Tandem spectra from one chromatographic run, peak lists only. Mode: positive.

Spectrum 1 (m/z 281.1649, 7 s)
151.028, 1.000
150.026, 0.822
149.022, 0.551
281.165, 0.355
207.092, 0.198
206.089, 0.085
205.087, 0.040

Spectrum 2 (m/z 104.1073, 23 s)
104.105, 1.000
60.082, 0.864
58.067, 0.626
59.074, 0.069

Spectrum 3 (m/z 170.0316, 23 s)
170.032, 1.000
152.022, 0.271
93.060, 0.048

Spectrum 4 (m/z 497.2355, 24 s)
316.920, 1.000
136.940, 0.941
497.235, 0.689
218.943, 0.684
234.917, 0.441
398.923, 0.357
300.947, 0.292
332.894, 0.231
414.898, 0.075

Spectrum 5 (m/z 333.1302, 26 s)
136.940, 1.000
234.917, 0.737
333.134, 0.488

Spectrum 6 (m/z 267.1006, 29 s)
267.100, 1.000
98.984, 0.096
249.106, 0.094
207.143, 0.076
249.155, 0.047
222.931, 0.039
140.145, 0.039
185.114, 0.036
175.115, 0.035
250.155, 0.031
249.141, 0.031
249.234, 0.031
131.078, 0.030
231.136, 0.030
207.016, 0.029
192.992, 0.028
168.943, 0.026
123.067, 0.022
109.096, 0.021
94.932, 0.019
211.109, 0.019
79.053, 0.018
59.069, 0.015
119.083, 0.014
185.132, 0.009

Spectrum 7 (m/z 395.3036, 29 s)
104.107, 1.000
395.301, 0.432
296.927, 0.107
377.253, 0.074

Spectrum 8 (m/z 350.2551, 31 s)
350.255, 1.000
59.063, 0.245
292.198, 0.028
292.216, 0.013
333.200, 0.011

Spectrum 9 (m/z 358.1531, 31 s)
358.151, 1.000
341.093, 0.336
256.960, 0.052
323.204, 0.040
342.188, 0.021
152.061, 0.020
341.173, 0.018
256.977, 0.015

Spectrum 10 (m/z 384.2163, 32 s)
384.217, 1.000
59.063, 0.175
302.138, 0.021
367.276, 0.018
326.168, 0.010
367.255, 0.009
367.345, 0.008
302.149, 0.007

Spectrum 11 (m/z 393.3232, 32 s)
376.258, 1.000
393.321, 0.326
102.128, 0.106
302.190, 0.051
294.930, 0.040

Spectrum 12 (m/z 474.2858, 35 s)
88.113, 1.000
414.208, 0.714
376.255, 0.125
88.077, 0.091
376.271, 0.079
99.090, 0.071
398.245, 0.069

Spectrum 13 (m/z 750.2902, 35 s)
364.118, 1.000
425.138, 0.263

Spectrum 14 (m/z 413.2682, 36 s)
413.267, 1.000
88.114, 0.294
396.229, 0.235
378.205, 0.035
378.191, 0.018

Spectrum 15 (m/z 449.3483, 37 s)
449.349, 1.000
74.098, 0.136
376.259, 0.124
297.131, 0.007

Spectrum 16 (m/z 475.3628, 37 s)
475.364, 1.000
376.259, 0.594
415.213, 0.068
100.112, 0.061
59.063, 0.042
416.212, 0.038
88.114, 0.032
375.063, 0.027

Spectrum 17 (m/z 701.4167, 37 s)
376.258, 1.000
701.414, 0.865
326.165, 0.101

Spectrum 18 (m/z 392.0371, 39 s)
376.259, 1.000
375.250, 0.631
149.024, 0.437
374.249, 0.200
150.030, 0.161
167.036, 0.090
279.167, 0.073
334.236, 0.064
332.944, 0.064
375.168, 0.051
207.123, 0.050
318.305, 0.047

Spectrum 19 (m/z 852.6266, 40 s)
477.379, 1.000
852.628, 0.130
437.194, 0.118
438.196, 0.115

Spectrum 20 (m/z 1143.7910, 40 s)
393.285, 1.000
768.536, 0.973
376.259, 0.593
751.510, 0.333
1143.789, 0.267

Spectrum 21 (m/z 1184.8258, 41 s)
434.311, 1.000
809.559, 0.426
1184.810, 0.249

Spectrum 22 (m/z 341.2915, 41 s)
341.294, 1.000
268.205, 0.301
238.155, 0.048
184.111, 0.037
284.237, 0.034
185.122, 0.030
306.259, 0.026
212.140, 0.024
152.060, 0.016
165.072, 0.015
215.031, 0.014
324.185, 0.014
323.268, 0.013

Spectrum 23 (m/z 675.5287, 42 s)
675.529, 1.000
487.904, 0.539
300.278, 0.403
599.548, 0.272
376.259, 0.191
460.413, 0.151
486.425, 0.056
488.403, 0.026
140.142, 0.022

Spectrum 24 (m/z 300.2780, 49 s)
300.278, 1.000
140.143, 0.285
58.068, 0.273
235.166, 0.140
209.150, 0.117
263.734, 0.091
275.198, 0.052
261.182, 0.030
123.117, 0.014
265.219, 0.014
259.169, 0.013

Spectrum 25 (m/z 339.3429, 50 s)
140.143, 1.000
304.236, 0.718
58.067, 0.385
256.965, 0.350
158.996, 0.218
321.182, 0.193
59.063, 0.146
219.019, 0.131
172.116, 0.131
278.946, 0.125
322.164, 0.122
149.060, 0.119
256.139, 0.111
321.150, 0.103
98.974, 0.095
321.270, 0.094
175.116, 0.092
321.281, 0.090
321.220, 0.084
121.027, 0.081
147.084, 0.080
133.064, 0.072
256.090, 0.070
237.119, 0.064
114.961, 0.062
163.106, 0.053
81.074, 0.052
227.090, 0.051

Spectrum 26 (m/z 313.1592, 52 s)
149.022, 1.000
91.055, 0.914
205.086, 0.327
296.210, 0.095
149.058, 0.094
121.026, 0.066
296.171, 0.056
135.116, 0.050

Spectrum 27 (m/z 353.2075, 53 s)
353.208, 1.000
293.209, 0.124
312.241, 0.079
147.080, 0.073
74.097, 0.053
238.090, 0.052
294.159, 0.048
175.118, 0.045
149.061, 0.043
335.247, 0.041
161.095, 0.040
203.135, 0.040
127.082, 0.036
336.278, 0.034
312.227, 0.033
189.126, 0.031
210.128, 0.027
59.069, 0.026
292.865, 0.026
274.878, 0.025
88.114, 0.023
230.251, 0.023
335.170, 0.021
317.245, 0.020
135.084, 0.020
292.205, 0.019
280.198, 0.019
121.024, 0.019

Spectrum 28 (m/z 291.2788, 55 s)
243.253, 1.000
249.183, 0.270
149.094, 0.109
59.063, 0.107
143.093, 0.107
88.077, 0.094
273.260, 0.065
177.090, 0.059
109.103, 0.058
273.226, 0.055
233.156, 0.051
58.063, 0.051

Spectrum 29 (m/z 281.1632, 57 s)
151.028, 1.000
150.027, 0.809
149.022, 0.511
281.164, 0.366
207.090, 0.168
206.087, 0.096
205.089, 0.042
121.032, 0.042

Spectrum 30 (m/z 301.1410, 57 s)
301.141, 1.000
58.068, 0.090
140.143, 0.079
209.150, 0.027
141.145, 0.026
264.235, 0.024
235.165, 0.022
236.168, 0.017
59.071, 0.015
210.152, 0.014
180.979, 0.012
275.198, 0.007
261.184, 0.007
240.232, 0.007
276.204, 0.007
208.172, 0.006
259.172, 0.006

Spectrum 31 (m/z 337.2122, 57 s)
337.214, 1.000
59.063, 0.811
279.090, 0.069

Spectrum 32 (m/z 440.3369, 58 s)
440.339, 1.000
180.979, 0.412
423.242, 0.330
198.990, 0.323
311.117, 0.164
300.782, 0.110
113.134, 0.066
71.087, 0.061
301.283, 0.050
300.278, 0.049
57.072, 0.045
99.008, 0.036
85.030, 0.032
117.020, 0.019

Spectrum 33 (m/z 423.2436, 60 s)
296.945, 1.000
365.133, 0.986
300.276, 0.782
85.028, 0.634
111.096, 0.476
328.036, 0.467
378.958, 0.460
378.261, 0.418
251.050, 0.409
406.278, 0.390
378.282, 0.376
377.262, 0.376
365.213, 0.370
362.867, 0.368
147.120, 0.313
140.149, 0.305
83.090, 0.235
144.101, 0.232
300.871, 0.224
258.898, 0.208
59.069, 0.198
113.144, 0.137
378.298, 0.125
88.120, 0.121
318.921, 0.115

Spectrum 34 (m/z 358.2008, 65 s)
285.242, 1.000
284.239, 0.243
341.095, 0.153
256.965, 0.087
358.199, 0.073
341.301, 0.045

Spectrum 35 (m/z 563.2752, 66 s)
563.272, 1.000
285.158, 0.101
267.174, 0.084
59.062, 0.059

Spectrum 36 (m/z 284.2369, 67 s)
284.233, 1.000
267.170, 0.289
98.985, 0.190
183.120, 0.100
211.104, 0.090
155.043, 0.074
200.104, 0.053
249.202, 0.041
164.147, 0.041
98.094, 0.039
199.175, 0.037
88.115, 0.035
80.977, 0.030
267.226, 0.030
57.071, 0.030
249.180, 0.030
267.209, 0.024
266.276, 0.024
224.203, 0.022
98.101, 0.022
201.156, 0.021
199.957, 0.021
155.080, 0.021
207.178, 0.021
168.102, 0.019
267.193, 0.018
267.233, 0.018
267.268, 0.018

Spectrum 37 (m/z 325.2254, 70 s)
325.227, 1.000
149.057, 0.289
59.062, 0.256
203.104, 0.240
307.272, 0.220
280.162, 0.211
265.149, 0.201
149.134, 0.140
238.156, 0.127
175.106, 0.118
149.024, 0.117
161.095, 0.116
88.113, 0.115
308.258, 0.112
147.080, 0.100
307.256, 0.096
176.144, 0.091
149.094, 0.089
133.062, 0.083
150.027, 0.078
105.038, 0.075
121.029, 0.070
307.223, 0.064
212.236, 0.060
201.174, 0.052
283.139, 0.046
267.162, 0.045
264.991, 0.045

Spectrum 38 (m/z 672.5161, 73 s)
274.275, 1.000
655.314, 0.731
590.316, 0.145
599.261, 0.124
543.190, 0.057
655.371, 0.049
612.190, 0.049
531.267, 0.047
655.351, 0.045
272.263, 0.041

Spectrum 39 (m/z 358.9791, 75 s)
358.977, 1.000
342.097, 0.308
116.054, 0.182
301.140, 0.152
211.957, 0.097
285.245, 0.069
257.974, 0.066
59.065, 0.058
286.239, 0.043
342.260, 0.038
230.037, 0.031
187.111, 0.028
301.166, 0.027
301.289, 0.027
296.946, 0.027
88.024, 0.026
256.954, 0.025
341.305, 0.019
323.260, 0.018
257.956, 0.016

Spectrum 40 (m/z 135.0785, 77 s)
107.050, 1.000
135.080, 0.579
77.037, 0.189
79.057, 0.115
91.056, 0.082
117.066, 0.075
73.069, 0.066

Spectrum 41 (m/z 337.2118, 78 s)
59.063, 1.000
337.212, 0.704
296.237, 0.075
279.096, 0.051

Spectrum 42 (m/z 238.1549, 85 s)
238.158, 1.000
221.158, 0.196
84.082, 0.161
154.061, 0.152
196.147, 0.147
155.120, 0.098
220.137, 0.091
137.031, 0.072
196.118, 0.068
155.079, 0.055
203.089, 0.050
193.163, 0.049
179.156, 0.047
165.089, 0.045
83.062, 0.032
202.120, 0.025
180.111, 0.024
179.081, 0.012
139.080, 0.010

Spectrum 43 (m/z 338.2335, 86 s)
59.063, 1.000
60.082, 0.147
60.065, 0.123
321.250, 0.102
303.233, 0.097
280.261, 0.074
216.145, 0.066
296.193, 0.064
237.131, 0.055
280.096, 0.046
188.113, 0.046
149.023, 0.044
296.146, 0.043
279.096, 0.042

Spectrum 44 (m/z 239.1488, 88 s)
163.076, 1.000
197.093, 0.731
221.165, 0.364
110.022, 0.321
222.159, 0.274
81.069, 0.221
77.041, 0.215
152.070, 0.208
85.042, 0.198
154.086, 0.190
221.192, 0.182
220.976, 0.182
170.079, 0.180
181.092, 0.165
59.063, 0.153
105.032, 0.141
128.032, 0.139
98.975, 0.137
155.042, 0.114
154.100, 0.114
84.087, 0.112
127.046, 0.104
197.157, 0.086
59.051, 0.047
197.140, 0.043

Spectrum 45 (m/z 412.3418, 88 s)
412.339, 1.000
354.332, 0.064
395.254, 0.057
255.176, 0.040
395.306, 0.036
377.272, 0.035
85.033, 0.035
354.162, 0.034
395.326, 0.032
100.113, 0.031
59.065, 0.030
377.314, 0.028
88.114, 0.022
395.375, 0.021
233.225, 0.016
127.109, 0.016
181.160, 0.015
353.281, 0.014
353.263, 0.007
337.266, 0.007
81.073, 0.006

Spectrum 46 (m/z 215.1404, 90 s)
215.144, 1.000
131.082, 0.762
173.126, 0.743
113.950, 0.643
173.090, 0.476
154.974, 0.475
156.063, 0.335
89.035, 0.332
154.933, 0.312
145.063, 0.201
114.089, 0.178
95.082, 0.163
131.960, 0.160
159.122, 0.140
138.080, 0.131
132.062, 0.128
117.067, 0.120
197.207, 0.117
197.129, 0.117
119.083, 0.091
114.037, 0.089
98.974, 0.083
173.103, 0.073
54.941, 0.062
123.072, 0.062
115.057, 0.060
113.033, 0.059
112.922, 0.059

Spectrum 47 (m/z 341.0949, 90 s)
219.136, 1.000
341.094, 0.983
163.112, 0.488
135.078, 0.169
254.249, 0.138
173.096, 0.109
323.316, 0.091
323.197, 0.080
165.073, 0.079
191.115, 0.073
291.223, 0.072
281.071, 0.066
167.083, 0.065
228.093, 0.049
107.047, 0.049
59.061, 0.047
149.096, 0.041
324.286, 0.040
254.260, 0.040
91.055, 0.040

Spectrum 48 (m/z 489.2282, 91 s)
489.231, 1.000
105.072, 0.187
383.140, 0.118
409.370, 0.068
369.182, 0.058
428.918, 0.055
369.158, 0.050
211.060, 0.049
392.352, 0.046
392.331, 0.040
119.042, 0.029
430.235, 0.028
402.337, 0.027
249.122, 0.021
89.069, 0.019
119.046, 0.015
143.084, 0.008

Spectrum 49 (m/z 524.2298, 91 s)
524.233, 1.000
339.288, 0.715
419.259, 0.115
155.013, 0.096
506.291, 0.091
507.416, 0.078
352.277, 0.071
506.271, 0.059
481.226, 0.051
265.252, 0.043
242.050, 0.030

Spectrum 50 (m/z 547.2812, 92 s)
547.280, 1.000
530.382, 0.301
184.071, 0.121
59.063, 0.116
292.232, 0.067
185.077, 0.045
291.235, 0.042
404.247, 0.038
403.234, 0.036
133.089, 0.030
529.386, 0.030
177.112, 0.028
404.227, 0.025
336.262, 0.021
248.212, 0.019
247.207, 0.015
383.152, 0.015
119.089, 0.014
545.664, 0.013
89.062, 0.012

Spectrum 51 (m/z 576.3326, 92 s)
576.332, 1.000
496.419, 0.353
88.113, 0.224
479.402, 0.146
518.316, 0.124
459.245, 0.103
559.380, 0.069
280.157, 0.060
281.168, 0.058
479.384, 0.041
149.023, 0.034
296.185, 0.033
279.161, 0.033
177.110, 0.032
518.335, 0.030
280.177, 0.027
541.358, 0.023
298.307, 0.021
516.234, 0.017
515.363, 0.017
455.180, 0.016
455.201, 0.016
412.303, 0.015

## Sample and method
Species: Mus musculus
Treatment: high-fat diet, diet reversed to control
Material: sciatic nerve
Time: 24 weeks of age
Strain: C57BL/6
Project: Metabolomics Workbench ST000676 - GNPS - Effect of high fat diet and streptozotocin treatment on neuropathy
